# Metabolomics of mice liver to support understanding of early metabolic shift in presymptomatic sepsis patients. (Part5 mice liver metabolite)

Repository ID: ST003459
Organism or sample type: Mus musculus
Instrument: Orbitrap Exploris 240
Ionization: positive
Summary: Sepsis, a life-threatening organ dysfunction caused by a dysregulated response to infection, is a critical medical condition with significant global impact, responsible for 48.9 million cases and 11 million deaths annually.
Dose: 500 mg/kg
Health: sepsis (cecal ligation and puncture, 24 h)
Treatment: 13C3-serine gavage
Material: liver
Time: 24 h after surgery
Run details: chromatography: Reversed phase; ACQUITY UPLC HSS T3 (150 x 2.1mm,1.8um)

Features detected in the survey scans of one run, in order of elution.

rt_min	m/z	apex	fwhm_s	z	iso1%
4.25	118.966	1.8e5	44	-	-
4.25	215.994	1.3e5	2	-	-
4.25	254.139	1.1e5	5	-	-
4.26	219.134	4.6e5	4	1	11
4.26	74.096	4.3e5	9	-	-
4.26	73.969	2.8e5	12	-	-
4.26	268.141	8.3e4	4	-	-
4.27	138.043	5.5e5	4	1	7
4.27	90.055	3.1e5	3	-	-
4.27	114.091	2.9e5	8	-	-
4.27	140.056	2.8e5	5	-	-
4.27	141.059	1.2e5	3	-	-
4.28	295.066	7.3e5	3	1	14
4.28	335.006	5.0e5	5	1	15
4.28	175.002	3.0e5	4	1	10
4.28	119.959	1.6e5	8	-	-
4.28	236.971	1.5e5	3	-	-
4.28	132.066	1.5e5	4	-	-
4.29	522.327	1.2e5	2	-	-
4.29	225.126	1.0e5	5	-	-
4.29	380.112	9.1e4	3	-	-
4.30	288.203	5.0e5	4	1	12
4.30	232.129	2.2e5	3	-	-
4.30	441.155	1.3e5	3	-	-
4.32	215.994	1.7e5	5	-	-
4.33	74.096	3.3e5	19	-	-
4.33	148.977	1.9e5	62	-	-
4.33	119.959	1.6e5	134	-	-
4.33	217.992	8.7e4	4	-	-
4.34	181.026	1.0e5	4	-	-
4.36	89.964	4.8e5	16	-	-
4.38	167.091	6.4e5	10	1	7
4.38	152.107	4.6e5	6	1	11
4.38	146.118	4.2e5	9	1	7
4.38	83.060	9.3e4	24	-	-
4.38	75.044	8.7e4	11	-	-
4.38	121.040	8.5e4	3	-	-
4.39	226.082	3.5e5	2	-	-
4.39	262.129	3.4e5	3	-	-
4.39	246.145	1.5e5	4	-	-
4.39	228.098	1.2e5	4	-	-
4.39	200.128	8.2e4	3	-	-
4.40	219.134	1.1e6	3	1	12
4.40	189.073	5.2e5	9	1	9
4.40	403.230	3.3e5	3	-	-
4.40	264.101	1.4e5	4	-	-
4.41	136.076	5.5e5	3	-	-
4.41	123.044	1.7e5	3	-	-
4.41	147.044	1.3e5	3	-	-
4.41	282.006	1.2e5	3	-	-
4.41	269.113	1.1e5	3	-	-
4.41	119.049	8.6e4	3	-	-
4.42	338.182	7.9e5	3	1	16
4.42	472.749	2.8e5	3	-	-
4.43	220.097	1.8e5	2	-	-
4.43	205.118	1.3e5	3	-	-
4.43	187.108	1.0e5	3	-	-
4.45	207.080	1.5e5	3	-	-
4.46	118.086	9.8e5	18	-	-
4.46	104.053	1.5e5	3	-	-
4.47	221.095	7.6e5	3	1	9
4.47	310.176	4.7e5	5	1	15
4.47	269.161	3.3e5	3	1	9
4.47	202.119	3.2e5	4	1	10
4.47	345.224	2.8e5	3	-	-
4.48	126.066	9.3e5	3	-	-
4.48	204.087	8.8e5	3	-	-
4.48	236.113	5.3e5	3	-	-
4.48	186.076	3.1e5	3	-	-
4.48	304.139	1.7e5	3	-	-
4.48	290.182	1.4e5	3	-	-
4.48	126.055	1.3e5	3	-	-
4.49	323.154	3.0e5	3	-	-
4.49	202.090	1.4e5	2	-	-
4.50	260.197	3.4e5	3	-	-
4.50	186.124	3.0e5	3	-	-
4.50	233.642	2.2e5	2	-	-
4.50	84.044	2.1e5	151	-	-
4.50	318.177	1.8e5	3	-	-
4.50	407.207	1.1e5	3	-	-
4.51	292.685	7.5e5	3	-	-
4.51	667.078	6.7e5	3	1	57
4.51	309.592	4.3e5	3	-	-
4.51	130.050	3.1e5	3	-	-
4.51	295.129	2.8e5	3	-	-
4.51	116.071	2.5e5	21	-	-
4.51	227.102	1.4e5	3	-	-
4.51	217.118	1.3e5	3	-	-
4.51	484.117	1.2e5	3	-	-
4.51	720.999	9.8e4	3	-	-
4.51	361.002	9.8e4	3	-	-
4.51	114.066	9.5e4	9	-	-
4.53	69.045	4.1e5	3	-	-
4.53	102.091	1.2e5	3	-	-
4.54	214.634	2.3e5	2	-	-
4.55	247.129	7.9e5	3	1	13
4.55	431.261	3.8e5	3	-	-
4.55	381.159	2.1e5	3	-	-
4.56	175.023	6.1e5	3	-	-
4.56	276.101	3.6e5	3	-	-
4.56	289.112	3.5e5	3	-	-
4.56	252.965	2.9e5	3	-	-
4.56	154.025	2.8e5	3	-	-
4.56	187.108	2.7e5	3	-	-
4.56	208.653	2.4e5	3	2	22
4.56	416.298	1.9e5	3	-	-
4.56	288.608	1.7e5	3	-	-
4.56	200.139	1.3e5	2	-	-
4.56	352.890	1.1e5	3	-	-
4.57	317.218	4.9e5	3	-	-
4.58	254.489	1.1e5	3	-	-
4.58	215.093	9.8e4	246	-	-
4.58	170.081	8.5e4	2	-	-
4.59	260.160	9.7e5	3	1	11
4.59	310.140	8.1e5	3	-	-
4.59	175.108	7.7e5	3	-	-
4.59	69.045	4.5e5	4	-	-
4.59	104.071	4.4e5	3	-	-
4.59	381.230	2.3e5	3	-	-
4.59	229.118	1.8e5	3	-	-
4.59	307.169	9.9e4	3	-	-
4.59	297.108	8.7e4	3	-	-
4.61	344.147	8.5e5	3	-	-
4.61	133.050	4.0e5	3	-	-
4.61	283.129	3.5e5	3	-	-
4.61	262.140	2.2e5	3	-	-
4.61	392.916	1.8e5	3	-	-
4.61	154.123	1.3e5	3	-	-
4.61	359.229	8.3e4	3	-	-
4.62	221.095	7.0e5	3	-	-
4.62	283.033	4.6e5	3	-	-
4.62	345.002	3.8e5	3	1	16
4.62	444.926	2.1e5	3	-	-
4.62	150.058	1.1e5	3	-	-
4.62	97.028	9.5e4	3	-	-
4.62	114.066	8.5e4	27	-	-
4.63	350.181	8.9e5	3	1	16
4.63	90.055	3.3e5	3	-	-
4.63	114.091	3.0e5	20	-	-
4.63	215.103	1.8e5	4	-	-
4.63	219.097	1.6e5	3	-	-
4.63	241.080	8.2e4	3	-	-
4.64	222.656	9.9e4	2	-	-
4.65	278.117	2.6e5	3	-	-
4.65	232.129	2.2e5	2	-	-
4.65	214.119	1.7e5	3	-	-
4.65	268.500	1.6e5	2	-	-
4.66	247.129	7.6e5	3	1	11
4.66	86.060	2.0e5	4	-	-
4.66	136.062	1.0e5	16	-	-
4.66	442.052	8.6e4	3	-	-
4.67	338.075	1.1e6	3	1	11
4.67	112.051	3.5e5	3	-	-
4.67	383.138	3.1e5	3	-	-
4.67	196.181	2.9e5	3	-	-
4.67	210.112	1.7e5	9	-	-
4.69	327.682	9.4e5	2	2	28
4.69	204.134	7.7e5	3	-	-
4.69	132.958	6.9e5	25	-	-
4.69	74.096	3.0e5	5	-	-
4.69	586.849	1.4e5	3	2	61
4.71	291.648	2.7e5	3	-	-
4.71	303.166	2.6e5	3	-	-
4.71	582.288	2.0e5	3	-	-
4.71	96.044	1.5e5	35	-	-
4.71	325.148	1.3e5	3	-	-
4.72	260.197	2.4e5	3	-	-
4.72	79.042	1.7e5	3	-	-
4.72	240.991	1.5e5	3	-	-
4.72	386.921	1.1e5	3	-	-
4.72	173.961	8.9e4	144	-	-
4.73	202.004	2.3e5	4	-	-
4.73	250.144	1.6e5	10	-	-
4.73	222.980	1.5e5	3	-	-
4.73	368.910	1.3e5	3	-	-
4.73	145.037	1.2e5	3	-	-
4.73	204.002	1.1e5	4	-	-
4.73	172.170	8.7e4	8	-	-
4.73	279.137	8.6e4	3	-	-
4.74	215.139	3.0e5	4	1	11
4.74	252.123	1.7e5	11	-	-
4.75	294.181	4.3e5	3	-	-
4.75	374.240	1.9e5	3	-	-
4.75	251.106	1.3e5	3	-	-
4.78	267.134	8.2e5	3	-	-
4.78	443.801	4.4e5	2	2	42
4.78	500.319	3.0e5	3	-	-
4.78	296.203	2.0e5	2	3	37
4.78	219.136	1.2e5	3	-	-
4.78	342.131	9.0e4	4	-	-
4.79	300.084	3.6e5	3	-	-
4.79	166.072	2.8e5	3	-	-
4.79	159.065	2.7e5	4	-	-
4.79	377.197	1.9e5	3	-	-
4.79	211.033	1.8e5	3	-	-
4.79	202.107	1.5e5	3	-	-
4.79	85.028	1.2e5	3	-	-
4.80	303.145	5.5e5	3	1	18
4.80	233.113	2.3e5	3	-	-
4.80	123.092	9.6e4	22	-	-
